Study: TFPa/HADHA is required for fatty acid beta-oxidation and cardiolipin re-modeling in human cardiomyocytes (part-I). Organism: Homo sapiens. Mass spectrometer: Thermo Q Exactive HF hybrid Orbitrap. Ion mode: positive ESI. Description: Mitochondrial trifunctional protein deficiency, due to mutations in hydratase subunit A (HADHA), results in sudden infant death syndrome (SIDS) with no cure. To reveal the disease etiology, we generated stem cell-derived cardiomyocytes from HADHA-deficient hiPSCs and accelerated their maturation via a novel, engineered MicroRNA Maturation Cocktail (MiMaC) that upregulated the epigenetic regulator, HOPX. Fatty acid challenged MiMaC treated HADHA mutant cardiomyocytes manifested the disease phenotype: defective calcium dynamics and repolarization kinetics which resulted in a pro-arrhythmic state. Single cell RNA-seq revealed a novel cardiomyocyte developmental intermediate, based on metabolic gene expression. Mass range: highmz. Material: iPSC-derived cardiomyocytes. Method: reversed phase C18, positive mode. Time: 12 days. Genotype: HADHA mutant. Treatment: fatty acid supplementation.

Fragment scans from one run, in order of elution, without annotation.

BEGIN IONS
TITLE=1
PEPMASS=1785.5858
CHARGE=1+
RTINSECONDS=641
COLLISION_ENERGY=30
577.5172 100
605.5509 85
603.5315 60
95.0855 52
304.1960 44
81.0700 38
606.5498 37
578.5230 37
287.2381 35
203.1797 32
625.5214 18
79.0540 18
269.2260 18
91.0542 17
604.5334 16
71.0858 16
339.2892 15
627.5367 14
341.3077 14
83.0856 13
85.1013 13
109.1011 13
END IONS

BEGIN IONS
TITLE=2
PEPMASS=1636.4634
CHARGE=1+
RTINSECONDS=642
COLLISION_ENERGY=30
829.7212 100
830.7239 67
304.2223 56
78.1303 20
1206.5183 19
73.9166 18
120.3973 18
432.7128 18
103.6315 18
75.0829 17
70.3523 16
END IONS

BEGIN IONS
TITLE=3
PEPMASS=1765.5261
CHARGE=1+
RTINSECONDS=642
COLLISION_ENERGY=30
932.7762 100
931.7717 87
905.7589 24
855.7397 23
906.7615 20
856.7428 15
881.7609 9
304.2054 8
882.7521 7
627.5297 5
958.7751 5
95.0855 5
649.5182 5
81.0699 5
647.5018 4
109.1011 4
103.6376 3
599.5041 3
605.5430 2
650.5269 2
END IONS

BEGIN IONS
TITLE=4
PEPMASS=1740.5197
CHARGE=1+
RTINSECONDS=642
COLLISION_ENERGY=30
881.7563 100
907.7715 29
855.7411 12
599.5009 7
577.5204 6
906.7609 5
625.5188 5
603.5284 4
932.7865 4
97.9686 4
95.0853 3
905.7561 2
END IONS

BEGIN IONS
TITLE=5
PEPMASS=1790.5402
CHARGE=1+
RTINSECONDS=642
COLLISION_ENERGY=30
931.7725 100
932.7762 93
881.7534 33
882.7584 31
958.7839 22
957.7836 18
304.2181 9
649.5145 9
95.0855 7
83.0855 4
906.7512 4
647.4937 3
627.5366 3
905.7460 3
81.0699 3
908.7793 3
907.7751 2
728.8583 2
97.1012 2
650.5186 2
103.5261 2
103.6377 2
END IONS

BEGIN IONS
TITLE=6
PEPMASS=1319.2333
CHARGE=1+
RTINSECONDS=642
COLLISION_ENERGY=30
369.3517 100
304.2092 33
109.1007 8
840.9037 8
971.8333 8
76.8767 8
914.2386 7
429.3291 7
234.8432 6
509.6563 6
END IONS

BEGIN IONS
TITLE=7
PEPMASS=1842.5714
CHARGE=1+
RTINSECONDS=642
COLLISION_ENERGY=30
984.8102 100
983.7986 88
958.7859 41
1010.8182 39
304.2132 38
1009.8100 33
882.7654 18
957.7867 16
932.7747 10
747.0035 9
165.8490 8
502.2560 8
355.6142 8
82.2042 8
76.8237 7
END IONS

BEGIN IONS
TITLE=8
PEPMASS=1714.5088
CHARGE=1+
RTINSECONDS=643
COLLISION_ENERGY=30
882.7598 100
881.7565 94
856.7448 69
855.7411 67
599.5004 13
577.5204 11
95.0857 9
600.5039 7
908.7719 7
81.0700 6
907.7769 6
83.0856 6
578.5241 6
109.1013 5
625.5153 4
551.5036 4
85.1013 4
71.0857 4
98.0801 4
573.4847 3
97.9686 3
97.1012 3
END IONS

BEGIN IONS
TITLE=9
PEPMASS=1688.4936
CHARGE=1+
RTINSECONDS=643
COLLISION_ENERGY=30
855.7410 100
856.7437 95
882.7583 33
881.7558 31
599.5015 12
829.7247 12
577.5201 9
830.7292 8
95.0855 8
551.5037 6
573.4883 6
83.0853 6
600.5041 6
81.0701 5
578.5256 5
71.0855 4
85.1011 3
95.0780 3
95.1893 3
109.1011 3
552.5046 3
97.1010 3
END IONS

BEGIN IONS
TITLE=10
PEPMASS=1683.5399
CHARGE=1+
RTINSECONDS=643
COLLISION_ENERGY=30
577.5190 100
551.5026 67
578.5221 58
552.5066 34
95.0855 24
81.0699 17
71.0855 16
83.0855 15
109.1014 14
85.1012 11
603.5366 10
97.1012 10
239.2372 9
123.1168 7
304.2047 6
121.1012 6
604.5405 5
265.2532 5
135.1171 4
137.1327 4
111.1170 4
93.0700 4
END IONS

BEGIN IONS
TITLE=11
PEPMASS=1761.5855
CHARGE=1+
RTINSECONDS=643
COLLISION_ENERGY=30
603.5344 100
604.5381 55
577.5191 47
95.0856 31
578.5225 24
81.0700 22
83.0855 18
109.1013 16
265.2528 15
121.1012 13
97.1013 13
135.1167 9
111.1167 7
93.0700 7
107.0855 6
304.2160 6
149.1329 5
247.2418 5
79.0542 5
71.0856 5
85.1012 5
339.2884 5
END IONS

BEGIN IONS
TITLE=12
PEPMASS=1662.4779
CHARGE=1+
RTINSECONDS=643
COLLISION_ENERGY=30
856.7449 100
855.7440 95
829.7252 63
830.7305 49
304.2182 21
573.4829 17
95.0853 10
599.4986 7
85.1012 7
551.5017 7
714.1163 7
71.0858 6
577.5150 5
81.0699 4
810.8159 4
95.1900 4
593.7504 4
73.2154 4
1612.5237 4
95.0791 3
574.4904 3
569.5405 3
END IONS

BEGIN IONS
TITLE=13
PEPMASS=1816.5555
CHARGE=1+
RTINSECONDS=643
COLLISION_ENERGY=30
957.7835 100
932.7718 97
958.7921 94
931.7795 85
984.7972 57
908.7662 46
983.7962 46
304.2219 38
907.7659 36
304.1854 18
711.0366 18
881.7454 17
882.7556 14
1189.4758 13
1489.0409 11
511.2300 11
149.0888 11
226.4386 10
119.7595 9
76.6777 9
END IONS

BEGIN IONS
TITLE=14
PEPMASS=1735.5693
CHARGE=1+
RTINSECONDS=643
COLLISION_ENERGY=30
577.5189 100
603.5347 73
578.5226 49
604.5378 41
95.0856 19
83.0856 15
81.0700 14
109.1013 12
97.1013 9
265.2529 9
121.1013 9
551.5040 9
135.1169 8
71.0857 7
123.1168 6
552.5052 5
85.1014 5
239.2374 4
149.1328 4
111.1168 4
93.0700 3
304.2145 3
END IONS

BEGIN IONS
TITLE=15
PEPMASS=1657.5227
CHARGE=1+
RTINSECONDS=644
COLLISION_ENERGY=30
551.5038 100
577.5198 66
304.1951 40
552.5075 39
95.0853 34
578.5273 22
713.9279 13
782.7665 12
217.3152 12
335.2460 11
221.8506 11
410.5779 10
759.0991 10
85.1010 10
502.0203 10
82.7672 10
470.4594 9
73.3873 9
278.4624 9
117.9577 8
81.7262 8
END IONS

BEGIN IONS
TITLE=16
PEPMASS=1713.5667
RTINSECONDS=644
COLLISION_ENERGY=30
578.5213 100
579.5254 82
304.2141 54
577.5159 50
95.0853 39
604.5337 35
605.5372 19
81.0698 18
83.0853 17
580.5243 16
552.5014 16
97.1008 14
603.5388 12
109.1012 11
553.5111 11
714.0557 10
469.2870 9
648.5828 8
92.8803 8
107.8485 8
78.6141 8
107.5096 7
END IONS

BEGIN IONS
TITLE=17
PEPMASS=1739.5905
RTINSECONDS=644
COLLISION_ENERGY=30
578.5239 100
579.5262 94
604.5391 68
577.5192 65
605.5386 57
304.2140 51
95.0855 47
81.0700 42
603.5310 36
580.5283 33
109.1012 20
83.0857 20
905.7603 15
606.5428 15
97.1014 14
265.2525 14
121.1012 13
135.1174 11
351.7556 10
283.5381 9
341.8305 9
161.4019 8
END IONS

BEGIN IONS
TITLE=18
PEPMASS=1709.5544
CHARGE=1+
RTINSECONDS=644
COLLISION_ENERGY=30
577.5188 100
578.5228 51
603.5347 32
551.5034 30
95.0856 19
604.5364 17
81.0699 14
552.5057 14
109.1012 11
83.0856 11
71.0857 9
97.1013 8
265.2533 7
85.1013 7
121.1014 6
239.2364 6
135.1168 5
123.1165 4
304.2103 4
111.1168 3
137.1324 2
93.0697 2
END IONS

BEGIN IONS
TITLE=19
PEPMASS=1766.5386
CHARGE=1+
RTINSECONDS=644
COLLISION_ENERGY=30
908.7755 100
907.7722 95
881.7560 74
882.7592 70
625.5148 13
603.5349 9
626.5218 6
599.5011 6
95.0855 6
934.7878 5
604.5388 5
81.0698 4
577.5178 4
933.7800 4
100.8592 4
83.0857 3
100.9706 3
121.1011 3
109.1013 3
98.0801 3
97.9686 3
97.1013 3
END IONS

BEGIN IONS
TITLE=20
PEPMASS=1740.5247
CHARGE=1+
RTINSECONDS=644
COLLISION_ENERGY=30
882.7603 100
881.7567 97
908.7767 39
907.7729 36
855.7397 20
856.7439 17
599.5007 8
625.5176 8
577.5192 7
95.0853 6
603.5325 6
81.0699 5
83.0857 5
578.5276 4
98.0802 4
97.1012 3
97.9687 3
600.5026 3
604.5403 3
626.5178 3
304.2095 3
121.1015 2
END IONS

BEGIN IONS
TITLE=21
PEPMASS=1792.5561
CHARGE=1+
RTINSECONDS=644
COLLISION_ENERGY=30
907.7723 100
908.7755 99
933.7878 17
934.7881 16
625.5172 13
603.5343 9
881.7513 9
626.5236 7
882.7670 6
95.0854 5
100.8590 4
81.0697 4
100.9703 4
604.5355 3
304.1930 2
END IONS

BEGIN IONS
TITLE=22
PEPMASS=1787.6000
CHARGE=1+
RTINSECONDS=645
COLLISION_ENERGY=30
603.5340 100
604.5377 55
95.0856 17
81.0700 13
121.1014 12
83.0857 11
577.5195 11
109.1014 10
629.5494 9
97.1013 9
135.1168 8
265.2539 8
630.5522 5
578.5201 5
304.2291 4
93.0700 3
111.1168 3
601.5213 3
304.1889 2
631.5659 2
END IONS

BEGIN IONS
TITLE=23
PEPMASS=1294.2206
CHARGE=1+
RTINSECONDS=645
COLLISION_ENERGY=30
304.2294 100
369.3527 80
304.1891 73
370.3568 53
730.7814 44
161.1333 42
1019.4081 40
172.0789 40
985.9873 40
272.1122 36
85.0087 35
80.0769 34
157.8680 34
200.8688 34
74.0254 33
260.8241 32
78.0782 32
END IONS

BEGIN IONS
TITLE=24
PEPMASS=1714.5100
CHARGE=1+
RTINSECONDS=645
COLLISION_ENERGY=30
882.7598 100
881.7565 97
855.7412 69
856.7440 62
599.5014 15
577.5193 11
600.5036 9
908.7747 9
95.0856 8
578.5245 7
81.0700 6
907.7750 6
625.5153 5
83.0855 5
573.4885 4
109.1013 4
97.1014 4
304.2096 4
98.0800 4
97.9686 4
551.5050 3
603.5363 3
END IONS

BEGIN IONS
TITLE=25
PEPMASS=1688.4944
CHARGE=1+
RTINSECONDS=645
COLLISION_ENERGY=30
855.7412 100
856.7442 97
882.7592 30
881.7571 29
829.7249 11
599.5026 11
830.7298 10
577.5159 8
95.0856 6
81.0699 5
551.5029 5
573.4830 4
578.5184 4
109.1009 3
95.0784 3
304.2282 3
600.4990 2
304.1876 2
95.1902 2
71.0856 2
END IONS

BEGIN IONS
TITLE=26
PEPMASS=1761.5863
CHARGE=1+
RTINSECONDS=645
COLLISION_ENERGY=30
603.5345 100
604.5377 53
577.5188 50
95.0856 24
578.5225 24
81.0699 19
83.0856 15
109.1012 14
265.2525 11
121.1012 11
97.1012 10
135.1165 10
605.5483 6
71.0856 6
123.1165 6
93.0697 5
629.5458 5
339.2901 5
85.1013 5
111.1173 4
601.5163 4
149.1324 4
END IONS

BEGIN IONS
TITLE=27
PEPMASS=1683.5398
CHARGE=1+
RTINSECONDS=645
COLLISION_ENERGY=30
577.5185 100
551.5035 70
578.5236 55
552.5085 31
95.0853 16
97.1012 13
83.0854 13
603.5279 12
81.0697 12
304.2057 12
239.2365 12
71.0856 11
109.1009 11
85.1011 10
265.2522 5
123.1171 5
579.5386 5
577.4194 4
121.1015 4
710.9863 4
549.4844 4
285.9571 3
END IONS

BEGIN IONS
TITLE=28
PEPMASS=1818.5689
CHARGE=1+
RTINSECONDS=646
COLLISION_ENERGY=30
933.7888 100
907.7742 65
959.7830 12
625.5198 11
958.7851 7
304.2296 6
932.7614 6
304.1886 5
95.0854 5
651.5300 5
957.7952 3
727.0215 3
589.8737 3
257.8678 3
175.6404 3
458.6848 3
170.8489 3
84.0915 3
177.8546 3
74.8495 3
74.6199 3
END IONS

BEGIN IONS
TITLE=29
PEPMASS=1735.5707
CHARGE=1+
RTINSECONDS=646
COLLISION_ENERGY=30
577.5187 100
603.5344 76
578.5217 51
604.5376 43
95.0856 25
81.0699 20
83.0855 17
109.1012 15
97.1012 12
71.0856 10
551.5040 9
85.1011 9
121.1012 9
135.1166 9
575.5016 8
265.2531 8
579.5354 7
605.5518 7
123.1169 6
149.1325 5
552.5071 5
304.2022 4
END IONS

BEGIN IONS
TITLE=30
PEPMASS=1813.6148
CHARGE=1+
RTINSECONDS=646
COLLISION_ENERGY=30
603.5350 100
604.5349 52
629.5446 51
95.0854 43
304.2011 38
601.5205 37
630.5505 35
109.1009 16
710.9868 14
81.0697 12
631.5609 12
121.1008 11
135.1171 10
1574.2255 10
97.1010 10
83.0855 9
138.6475 9
721.1481 8
117.5542 8
370.1609 8
293.1321 8
108.8871 8
END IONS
